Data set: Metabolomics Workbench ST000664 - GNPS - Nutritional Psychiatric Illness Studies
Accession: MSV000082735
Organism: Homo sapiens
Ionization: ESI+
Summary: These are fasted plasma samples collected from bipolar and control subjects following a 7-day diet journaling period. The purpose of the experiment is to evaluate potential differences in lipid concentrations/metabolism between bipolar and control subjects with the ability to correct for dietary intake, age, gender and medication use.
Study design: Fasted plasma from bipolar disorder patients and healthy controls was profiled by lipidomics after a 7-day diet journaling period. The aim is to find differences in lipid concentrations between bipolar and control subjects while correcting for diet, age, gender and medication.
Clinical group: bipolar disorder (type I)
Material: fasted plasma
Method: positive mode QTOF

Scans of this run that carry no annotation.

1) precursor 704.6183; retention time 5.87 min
> 86.0977=4
> 104.1078=1
> 125.0003=9
> 166.0626=2
> 184.0734=100
> 184.8505=3
> 184.9631=8
> 185.0759=42
> 503.5022=1
> 627.4940=1
> 686.5666=16
> 702.3217=9

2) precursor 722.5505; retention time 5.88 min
> 184.0728=3
> 185.0755=1
> 264.2691=1
> 280.2626=2
> 462.7970=2
> 502.4975=9
> 503.5044=1
> 520.5065=10
> 521.5084=1
> 638.4079=1
> 652.4444=1
> 682.4500=5
> 693.0101=7
> 693.5142=2
> 704.5844=1
> 720.2545=1
> 722.5473=100

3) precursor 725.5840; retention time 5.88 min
> 146.9808=2
> 502.4937=2
> 520.5088=1
> 542.4890=62
> 666.4819=100
> 723.2366=2

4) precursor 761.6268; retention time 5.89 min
> 184.0731=31
> 685.5607=1
> 701.3184=1
> 703.5725=100
> 761.6226=16

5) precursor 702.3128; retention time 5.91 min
> 184.0728=100
> 185.0800=6
> 223.0639=1
> 297.0780=6
> 371.1093=8
> 429.0922=2
> 445.1180=3

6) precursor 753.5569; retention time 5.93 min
> 184.0727=100
> 185.0783=8
> 542.4882=13
> 543.4722=4
> 619.4761=7
> 620.4737=7
> 621.4886=6
> 666.4828=28
> 667.4904=16
> 703.5732=67
> 704.5615=21
> 704.5896=11
> 705.5734=6
> 705.5832=4
> 707.5391=10
> 723.5802=6
> 725.5534=97
> 726.5558=48
> 727.5414=3
> 743.4584=5
> 744.4791=5
> 745.4692=5

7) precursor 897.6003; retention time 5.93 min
> 184.0739=19
> 685.5642=1
> 703.5746=100
> 897.6003=19

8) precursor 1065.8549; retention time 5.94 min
> 184.0745=15
> 542.4824=2
> 542.5170=4
> 666.4598=4
> 666.4826=9
> 685.5802=2
> 701.3342=1
> 703.5716=100
> 704.5453=3
> 704.5651=3
> 725.5543=65
> 726.5546=2
> 1065.8613=9

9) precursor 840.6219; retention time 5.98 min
> 184.0741=13
> 780.0597=1
> 782.5673=100
> 840.6214=14

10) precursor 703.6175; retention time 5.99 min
> 86.0984=3
> 125.0007=7
> 166.0631=1
> 184.0742=100
> 184.9634=4
> 502.4985=1
> 685.5611=12
> 701.3215=7

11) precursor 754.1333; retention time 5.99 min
> 125.0005=5
> 184.0739=100
> 185.0782=5
> 542.4801=14
> 596.4819=7
> 599.4941=5
> 621.4740=12
> 666.4809=23
> 703.5460=6
> 703.5815=38
> 706.5311=31
> 707.5397=54
> 708.5263=12
> 708.5560=11
> 725.5572=83
> 726.5691=10
> 728.5063=7
> 729.5394=10
> 744.5615=6
> 745.4816=14
> 745.5546=7
> 746.5067=4

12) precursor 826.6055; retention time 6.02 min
> 184.0739=22
> 768.5497=100
> 782.5706=2
> 808.5889=3

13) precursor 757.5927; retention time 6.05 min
> 86.0979=2
> 125.0000=5
> 184.0737=100
> 185.0762=30
> 755.1297=9

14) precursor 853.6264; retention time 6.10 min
> 184.0717=13
> 185.0730=2
> 568.5095=3
> 670.5970=2
> 692.4857=1
> 755.5224=1
> 793.5159=1
> 794.4849=2
> 794.5713=7
> 795.5636=100
> 835.6225=2

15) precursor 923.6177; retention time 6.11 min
> 184.0726=20
> 727.2197=1
> 729.5900=100
> 752.5469=1
> 755.5270=3
> 755.5693=2
> 794.5323=2
> 806.5698=9
> 923.6177=33

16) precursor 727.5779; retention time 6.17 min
> 146.9804=1
> 184.0727=1
> 253.0899=1
> 522.5157=2
> 544.5047=14
> 666.3354=1
> 668.4985=32
> 668.5583=1
> 725.2585=1
> 727.5682=100

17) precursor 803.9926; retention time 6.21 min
> 124.9996=1
> 184.0730=62
> 185.0760=6
> 186.0775=1
> 599.4901=1
> 621.4817=20
> 745.4747=21
> 758.5662=4
> 782.5671=100
> 783.5690=96
> 784.5704=41

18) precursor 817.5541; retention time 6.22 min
> 184.0730=19
> 185.0756=3
> 758.5690=8
> 759.5720=100
> 783.5714=2
> 806.5658=3
> 808.5781=2

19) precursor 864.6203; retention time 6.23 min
> 184.0734=11
> 806.5664=100
> 864.6152=20

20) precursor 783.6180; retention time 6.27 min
> 86.0978=5
> 104.1078=1
> 125.0003=11
> 166.0629=2
> 184.0732=100
> 184.8505=5
> 184.8658=2
> 184.9630=7
> 185.0756=39
> 478.3279=1
> 479.3310=1
> 496.3358=4
> 497.3427=5
> 526.3297=1
> 527.3331=2
> 600.5028=2
> 781.0607=19

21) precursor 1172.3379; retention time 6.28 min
> 184.0737=9
> 621.4873=4
> 721.4674=4
> 722.4694=2
> 745.4751=7
> 758.5700=38
> 759.5652=7
> 770.5614=4
> 780.5505=49
> 781.5437=8
> 781.5812=2
> 782.5684=64
> 783.5692=9
> 783.5990=3
> 784.5746=2
> 792.5675=2
> 792.6133=2
> 793.5754=2
> 796.5835=4
> 804.5516=100
> 805.5485=11
> 1172.3350=32

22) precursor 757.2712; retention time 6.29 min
> 125.0043=2
> 184.0732=100
> 185.0745=10
> 186.0862=5
> 478.3507=3
> 754.5106=2

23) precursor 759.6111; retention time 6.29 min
> 60.0837=1
> 86.0980=5
> 104.1082=1
> 125.0003=12
> 166.0632=3
> 184.0732=100
> 184.8508=6
> 184.8651=3
> 184.9626=8
> 185.0754=39
> 185.7969=1
> 478.3282=1
> 479.3297=2
> 496.3376=5
> 497.3411=6
> 502.3238=2
> 503.3293=3
> 576.5034=4
> 757.1375=23

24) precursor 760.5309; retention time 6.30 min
> 86.0980=3
> 125.0007=8
> 166.0639=1
> 184.0738=100
> 184.9634=3
> 185.0764=53
> 186.0783=32
> 496.3398=1
> 497.3441=3
> 498.3433=2
> 503.3316=1
> 577.5089=2
> 758.1397=14

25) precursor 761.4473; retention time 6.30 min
> 125.0004=3
> 184.0742=100
> 185.0768=51
> 186.0785=36
> 187.0809=6
> 759.1343=6

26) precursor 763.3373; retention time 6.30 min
> 184.0735=100
> 185.0774=52
> 186.0775=73
> 187.0808=24
> 188.0800=4
> 759.5472=5
> 761.5417=4
> 761.5889=6

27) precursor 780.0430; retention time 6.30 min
> 86.0969=1
> 125.0006=2
> 146.9821=2
> 184.0739=62
> 185.0765=9
> 186.0770=1
> 575.5040=4
> 597.4813=15
> 721.4774=20
> 757.1354=1
> 758.5649=71
> 759.5724=100
> 760.5739=48
> 778.0684=1
> 780.0469=1

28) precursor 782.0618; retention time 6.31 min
> 86.0981=3
> 125.0003=8
> 166.0625=2
> 184.0737=100
> 184.9631=3
> 478.3291=2
> 496.3388=5
> 526.3282=2
> 599.5043=1
> 722.4844=1
> 758.5674=2
> 759.5704=2
> 780.0590=15
> 780.5511=3
> 782.0698=1

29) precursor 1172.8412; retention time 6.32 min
> 184.0732=18
> 721.4606=5
> 745.4808=11
> 758.5646=97
> 759.5636=35
> 770.5824=8
> 780.5541=85
> 781.5076=6
> 781.5549=23
> 781.5965=6
> 782.5636=97
> 783.5621=28
> 783.5949=10
> 804.5455=100
> 805.5536=59
> 806.5549=6
> 806.5860=13
> 828.5295=7
> 830.5455=6
> 830.5720=15
> 830.5994=6
> 1172.8374=61

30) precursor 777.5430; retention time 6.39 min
> 184.0720=9
> 185.0774=2
> 478.3118=3
> 478.3333=5
> 502.3280=11
> 575.4967=4
> 579.5273=3
> 592.5247=1
> 649.4186=4
> 664.2855=1
> 737.4481=1
> 746.5488=2
> 747.5666=2
> 749.5172=1
> 758.5325=1
> 758.5576=2
> 758.5818=1
> 759.5759=2
> 769.5400=1
> 769.5695=2
> 775.0919=1
> 777.5439=100

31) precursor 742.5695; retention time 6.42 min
> 184.0738=19
> 313.2744=4
> 314.2770=6
> 315.2822=3
> 599.4999=10
> 600.5042=16
> 601.5106=100

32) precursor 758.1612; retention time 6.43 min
> 86.0982=3
> 125.0002=7
> 166.0617=2
> 184.0738=100
> 184.9631=5
> 478.3306=2
> 496.3391=5
> 502.3268=2
> 575.5009=2
> 756.1382=16

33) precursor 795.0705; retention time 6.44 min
> 184.0733=64
> 185.0777=11
> 502.3416=6
> 597.4868=4
> 621.4581=5
> 623.5082=12
> 747.4927=16
> 758.5654=21
> 759.5814=15
> 772.4788=7
> 780.5554=18
> 781.5454=19
> 782.5565=9
> 782.5872=11
> 783.5697=8
> 784.5835=100
> 785.5922=60
> 786.5938=66
> 787.5920=43
> 788.5944=6
> 788.6286=5
> 795.0675=16

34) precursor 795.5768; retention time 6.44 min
> 146.9831=2
> 184.0726=29
> 185.0771=3
> 579.5320=8
> 601.5265=2
> 606.5420=1
> 623.4963=11
> 624.5074=3
> 654.5531=2
> 747.4924=14
> 748.4981=2
> 780.5387=2
> 781.5568=2
> 782.5678=2
> 784.5855=100
> 785.5936=15
> 786.5768=3
> 786.6132=2
> 787.5899=7
> 788.5736=2
> 790.5652=2
> 795.5757=65

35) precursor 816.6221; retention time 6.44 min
> 184.0735=16
> 675.5378=1
> 758.5681=100
> 808.5858=4

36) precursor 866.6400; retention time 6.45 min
> 184.0740=11
> 808.5836=100
> 866.6353=18

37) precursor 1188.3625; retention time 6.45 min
> 184.0732=10
> 747.4893=1
> 747.5305=1
> 748.5007=1
> 758.5619=3
> 759.5576=1
> 760.5803=1
> 782.5672=4
> 783.5735=3
> 784.5848=100
> 785.5853=27
> 786.5557=1
> 786.5938=6
> 806.5643=22
> 807.5689=19
> 807.6679=2
> 808.5823=52
> 809.5883=11
> 810.5696=2
> 810.6025=2
> 834.6082=2
> 1188.3530=18

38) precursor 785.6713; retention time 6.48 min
> 86.0980=5
> 125.0006=12
> 166.0635=2
> 184.0735=100
> 184.8510=5
> 184.8659=2
> 184.9632=7
> 185.0760=40
> 496.3372=3
> 497.3423=4
> 522.3541=2
> 523.3572=2
> 529.3438=2
> 602.5181=4
> 783.0718=24

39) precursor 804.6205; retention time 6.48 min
> 125.0010=1
> 184.0734=51
> 185.0780=2
> 478.3264=3
> 479.3277=3
> 502.3314=2
> 504.3357=3
> 528.3445=5
> 529.3495=3
> 530.3533=2
> 599.4955=1
> 601.5086=2
> 602.5260=3
> 603.5215=2
> 621.4865=14
> 676.4409=1
> 745.4792=13
> 746.5667=99
> 782.5658=9
> 783.5661=6
> 784.5837=100
> 785.5865=17

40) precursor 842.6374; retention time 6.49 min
> 184.0737=13
> 782.0674=1
> 784.5803=100
> 842.6323=14

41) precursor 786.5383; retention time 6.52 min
> 86.0981=3
> 125.0005=6
> 184.0739=100
> 185.0765=53
> 186.0782=27
> 497.3431=2
> 498.3450=2
> 784.0676=15
> 784.5845=2

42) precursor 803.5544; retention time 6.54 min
> 184.0733=9
> 185.0761=1
> 478.2479=1
> 478.3282=7
> 479.3215=1
> 502.3296=2
> 503.3237=1
> 504.3430=1
> 528.3420=10
> 601.5204=5
> 650.4299=1
> 662.4214=1
> 675.4334=5
> 675.9534=1
> 690.2799=2
> 763.4539=3
> 782.5655=4
> 784.5807=7
> 785.5646=1
> 786.5878=1
> 800.9832=1
> 803.5556=100

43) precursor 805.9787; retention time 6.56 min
> 86.0977=1
> 125.0011=1
> 146.9819=3
> 184.0736=71
> 185.0768=5
> 601.5180=7
> 623.4990=33
> 747.4871=47
> 747.5768=3
> 784.5792=100
> 785.5836=88
> 786.5903=30
> 787.6038=1
> 796.5826=2
> 797.5977=2
> 803.9755=2

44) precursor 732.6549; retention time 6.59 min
> 86.0978=3
> 124.9998=5
> 184.0734=100
> 185.0759=38
> 714.5968=11
> 730.2547=6

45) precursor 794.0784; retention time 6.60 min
> 86.0984=1
> 125.0011=3
> 146.9819=1
> 184.0729=100
> 185.0756=15
> 186.0768=2
> 589.5206=3
> 611.4993=12
> 652.5396=4
> 653.5405=2
> 734.5640=3
> 735.4937=16
> 735.5682=44
> 736.5751=17
> 756.5450=2
> 772.5862=2
> 773.5875=2
> 780.5543=1
> 781.5504=1
> 784.5793=21
> 785.5832=31
> 786.5917=17

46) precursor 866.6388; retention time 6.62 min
> 184.0734=11
> 767.5760=1
> 808.5822=100
> 866.6317=22

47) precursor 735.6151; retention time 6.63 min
> 86.0988=3
> 125.0005=5
> 184.0742=100
> 185.0769=38
> 479.3336=2
> 496.3422=2
> 497.3436=2
> 552.5081=1
> 733.2132=10

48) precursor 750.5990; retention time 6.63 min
> 184.0742=36
> 267.2880=4
> 279.2763=5
> 280.2729=4
> 363.2901=5
> 364.2629=27
> 365.2636=39
> 366.2701=21
> 385.2733=52
> 386.2764=100
> 387.2818=75
> 388.2534=3
> 439.3099=3
> 508.2830=4
> 509.2864=5
> 510.2958=6
> 608.5105=6
> 609.5176=74
> 732.5229=7
> 734.5583=3
> 742.5577=6
> 743.5696=3

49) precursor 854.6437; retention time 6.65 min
> 184.0733=13
> 796.5812=100
> 854.6360=31

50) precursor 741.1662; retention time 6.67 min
> 184.0715=18
> 185.0856=8
> 313.2884=2
> 599.5095=3
> 599.5389=6
> 600.5113=100
> 704.5615=3
> 734.5912=6
> 736.5854=12

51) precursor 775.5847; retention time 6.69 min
> 184.0735=66
> 185.0769=14
> 186.0792=8
> 385.2735=83
> 386.2760=100
> 390.2757=50
> 391.2816=37
> 508.2867=4
> 509.2869=7
> 634.5239=55
> 731.4943=9
> 760.5855=45
> 761.5847=33
> 768.5858=30
> 769.5966=5
> 772.5850=29
> 773.1051=4
> 773.5871=32

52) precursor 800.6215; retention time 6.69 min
> 184.0730=93
> 185.0762=20
> 186.0784=6
> 741.4728=7
> 742.5724=100
> 760.5867=8
> 761.5816=6
> 768.5919=5
> 772.5852=7
> 784.6039=3
> 785.5869=3
> 798.0151=3

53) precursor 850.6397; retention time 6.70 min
> 184.0732=17
> 185.0746=1
> 763.5961=8
> 791.4973=1
> 792.5892=100

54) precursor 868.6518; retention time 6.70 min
> 184.0734=11
> 810.5991=100
> 868.6506=18

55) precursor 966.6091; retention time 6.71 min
> 184.0728=11
> 681.5131=1
> 760.5656=6
> 761.5722=8
> 761.6100=3
> 771.3678=2
> 771.6226=1
> 772.5818=100
> 784.5587=2
> 810.5932=5
> 810.6572=1
> 906.5709=1
> 966.6212=20

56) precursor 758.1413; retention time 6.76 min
> 86.0976=1
> 124.9996=3
> 184.0735=100
> 185.0764=8
> 740.6121=2

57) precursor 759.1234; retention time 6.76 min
> 86.0970=1
> 124.9995=3
> 184.0731=100
> 185.0764=16
> 186.0767=2
> 740.6028=1
> 757.1392=1

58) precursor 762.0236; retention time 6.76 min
> 86.0979=3
> 125.0004=7
> 166.0626=1
> 184.0734=100
> 185.0763=30
> 186.0781=3
> 497.3429=1
> 759.1376=5

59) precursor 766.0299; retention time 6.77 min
> 86.0977=3
> 125.0010=2
> 184.0729=100
> 185.0759=12
> 186.0764=16
> 187.0784=10
> 239.2333=2
> 341.2999=2
> 526.3271=5
> 579.5473=2
> 580.5042=2
> 580.5284=11
> 580.5531=10
> 581.5417=8
> 625.5154=71
> 625.5581=2
> 707.5034=17
> 749.6017=4
> 760.5731=4
> 761.5677=7
> 763.1712=1

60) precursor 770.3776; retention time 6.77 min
> 124.9993=2
> 184.0735=91
> 185.0755=8
> 186.0768=2
> 760.5825=62
> 761.5848=100
> 762.5894=67
> 763.5931=8
> 768.1321=3
